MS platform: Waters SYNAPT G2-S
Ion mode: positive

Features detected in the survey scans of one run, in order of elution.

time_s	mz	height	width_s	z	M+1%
567	541.173	9.6e2	15	-	-
567	248.088	7.9e2	7	-	-
567	361.207	6.4e2	13	-	-
567	146.060	6.2e2	3	-	-
568	416.859	1.6e3	8	-	-
568	270.065	1.1e3	8	-	-
568	182.987	9.2e2	16	-	-
568	557.147	7.9e2	13	-	-
568	321.076	7.2e2	8	-	-
568	450.127	7.2e2	6	-	-
568	673.276	5.4e2	6	-	-
569	489.113	5.6e2	5	-	-
570	182.081	2.9e3	5	-	-
570	180.088	2.2e3	5	-	-
570	540.168	1.2e3	4	-	-
570	304.161	9.4e2	4	-	-
570	396.068	5.2e2	5	-	-
570	152.034	5.2e2	26	-	-
571	336.894	8.5e2	8	-	-
573	836.236	7.2e2	34	-	-
573	292.103	6.1e2	7	-	-
574	205.154	2.6e3	17	-	-
574	249.144	1.3e3	7	-	-
574	208.169	7.2e2	22	-	-
574	487.506	6.3e2	24	-	-
575	835.246	9.0e2	7	1	58
575	188.037	5.2e2	13	-	-
576	240.268	1.9e3	56	-	-
576	305.146	8.5e2	12	-	-
576	279.093	7.8e2	76	-	-
576	124.039	7.0e2	5	-	-
576	256.120	5.9e2	5	-	-
576	839.306	5.3e2	8	-	-
577	142.050	1.6e3	6	-	-
577	160.061	1.2e3	5	-	-
577	158.951	1.0e3	16	-	-
577	263.099	6.2e2	4	-	-
577	100.039	6.1e2	6	-	-
577	303.064	5.3e2	5	-	-
578	283.140	6.6e2	4	-	-
578	257.059	6.2e2	8	-	-
578	135.030	6.1e2	6	-	-
578	305.143	5.9e2	23	-	-
579	156.066	1.3e3	55	-	-
579	289.151	1.3e3	18	-	-
580	180.088	2.3e3	6	-	-
580	277.140	1.0e3	5	-	-
580	264.053	7.3e2	16	-	-
580	533.219	6.9e2	3	-	-
580	458.127	6.3e2	17	-	-
581	290.087	2.9e3	6	-	-
581	688.168	1.8e3	5	-	-
581	672.196	1.7e3	5	-	-
581	308.097	1.4e3	6	-	-
581	470.149	8.2e2	5	-	-
581	546.209	6.9e2	6	-	-
581	200.037	6.8e2	14	-	-
581	398.069	6.8e2	6	-	-
581	203.151	6.1e2	14	-	-
581	284.025	5.6e2	9	-	-
582	299.150	2.7e3	51	-	-
582	199.108	1.9e3	6	-	-
582	243.043	1.9e3	6	1	15
582	819.287	1.9e3	6	1	40
582	335.155	1.8e3	6	-	-
582	223.144	1.1e3	22	-	-
582	204.032	1.0e3	16	-	-
582	182.081	9.3e2	5	-	-
582	515.536	8.6e2	32	-	-
582	204.087	8.6e2	14	-	-
582	214.017	7.9e2	7	-	-
582	300.095	7.2e2	5	-	-
582	212.091	7.0e2	20	-	-
582	276.153	6.8e2	6	-	-
582	216.135	6.1e2	9	-	-
582	636.815	6.1e2	9	-	-
582	354.166	5.7e2	5	-	-
582	244.166	5.5e2	6	-	-
582	765.640	5.2e2	16	-	-
584	289.049	2.4e3	6	-	-
584	307.058	1.1e3	13	-	-
584	245.113	8.4e2	7	-	-
584	616.255	7.9e2	15	-	-
584	271.038	7.4e2	6	-	-
584	284.121	7.2e2	8	-	-
584	315.084	6.5e2	24	-	-
584	133.097	6.5e2	14	-	-
584	310.130	5.9e2	12	-	-
584	244.128	5.9e2	10	-	-
584	462.183	5.5e2	6	-	-
584	204.084	5.5e2	11	-	-
585	348.139	1.8e3	7	-	-
585	349.136	1.8e3	7	1	17
585	128.034	1.3e3	4	-	-
585	249.082	9.8e2	4	-	-
585	146.045	9.3e2	5	-	-
586	576.757	1.4e3	4	2	48
586	314.037	1.3e3	5	-	-
587	250.038	2.2e3	15	1	14
587	270.010	7.9e2	4	-	-
587	371.056	5.4e2	12	-	-
588	398.068	1.2e3	6	-	-
588	495.097	1.1e3	5	-	-
588	299.112	8.4e2	5	-	-
588	239.139	7.0e2	12	-	-
588	275.105	6.5e2	27	-	-
588	764.637	5.9e2	19	-	-
589	507.061	1.1e3	5	-	-
589	253.153	8.1e2	8	-	-
589	277.150	5.8e2	13	-	-
590	197.139	1.1e3	8	-	-
590	276.156	1.1e3	9	-	-
590	243.163	7.3e2	18	-	-
590	387.195	6.0e2	10	-	-
591	296.097	1.5e3	10	-	-
591	221.011	1.3e3	5	-	-
591	202.017	8.5e2	5	-	-
591	313.015	6.9e2	4	-	-
592	205.118	2.8e3	7	1	15
592	349.135	2.4e3	5	-	-
592	238.038	2.2e3	5	-	-
592	341.046	2.2e3	6	-	-
592	534.097	1.9e3	4	-	-
592	687.200	1.1e3	59	-	-
592	472.163	1.1e3	8	1	41
592	142.086	6.6e2	6	-	-
593	610.183	1.4e3	86	-	-
593	454.155	1.2e3	6	-	-
593	472.166	8.9e2	7	1	50
593	219.134	8.5e2	6	-	-
593	112.087	6.2e2	10	-	-
593	157.108	5.7e2	10	-	-
593	346.130	5.2e2	8	-	-
594	760.218	2.9e3	164	-	-
594	226.128	9.7e2	4	-	-
594	123.055	8.8e2	7	-	-
594	665.580	8.1e2	28	1	58
594	235.128	7.5e2	7	-	-
594	381.148	6.1e2	8	-	-
594	313.063	5.2e2	4	-	-
595	686.200	2.1e3	55	-	-
595	130.097	1.7e3	13	-	-
595	507.062	1.4e3	4	-	-
595	144.102	5.3e2	16	-	-
596	394.072	1.8e3	6	-	-
596	491.085	1.5e3	4	-	-
596	636.815	8.2e2	8	-	-
596	401.120	7.3e2	10	-	-
596	299.109	6.4e2	19	-	-
597	233.124	6.6e2	8	-	-
599	459.475	7.2e2	14	-	-
600	386.996	8.2e2	6	-	-
600	192.050	5.9e2	7	-	-
600	130.050	5.4e2	17	-	-
601	372.189	2.1e3	8	2	38
601	496.128	5.7e2	8	-	-
601	561.192	5.4e2	6	-	-
602	147.113	2.9e3	10	1	7
602	290.145	2.5e3	6	-	-
602	246.134	1.4e3	10	-	-
602	171.149	6.6e2	23	-	-
602	164.107	5.8e2	4	-	-
603	188.176	1.9e3	8	1	20
603	110.060	8.3e2	8	-	-
603	180.102	8.0e2	12	-	-
604	136.931	1.6e3	5	-	-
604	410.956	1.3e3	6	-	-
604	460.960	1.3e3	7	-	-
604	695.341	9.4e2	5	-	-
604	426.935	7.4e2	4	-	-
605	393.982	1.3e3	9	-	-
605	429.112	1.2e3	6	-	-
605	318.998	7.5e2	11	-	-
605	159.008	7.1e2	14	-	-
605	201.955	7.0e2	5	-	-
605	129.019	5.2e2	14	-	-
606	186.991	2.5e3	14	-	-
606	542.953	2.4e3	7	-	-
606	734.980	2.2e3	7	1	33
606	291.002	1.3e3	9	-	-
606	317.018	1.2e3	13	-	-
606	291.014	8.8e2	12	-	-
606	168.981	8.4e2	6	-	-
606	140.002	8.4e2	9	-	-
607	652.980	1.8e3	9	-	-
607	124.991	1.6e3	10	-	-
607	845.005	1.2e3	7	-	-
607	756.950	1.1e3	8	-	-
607	540.989	1.0e3	7	2	59
607	674.953	9.7e2	7	1	54
607	753.134	9.6e2	14	-	-
607	624.950	6.9e2	25	-	-
608	426.003	2.7e3	11	2	64
608	196.992	9.1e2	4	-	-
608	426.975	8.5e2	14	-	-
608	438.980	5.9e2	5	-	-
608	758.950	5.9e2	16	-	-
609	534.001	2.0e3	7	2	46
609	427.002	1.8e3	8	2	33
609	400.996	1.5e3	7	-	-
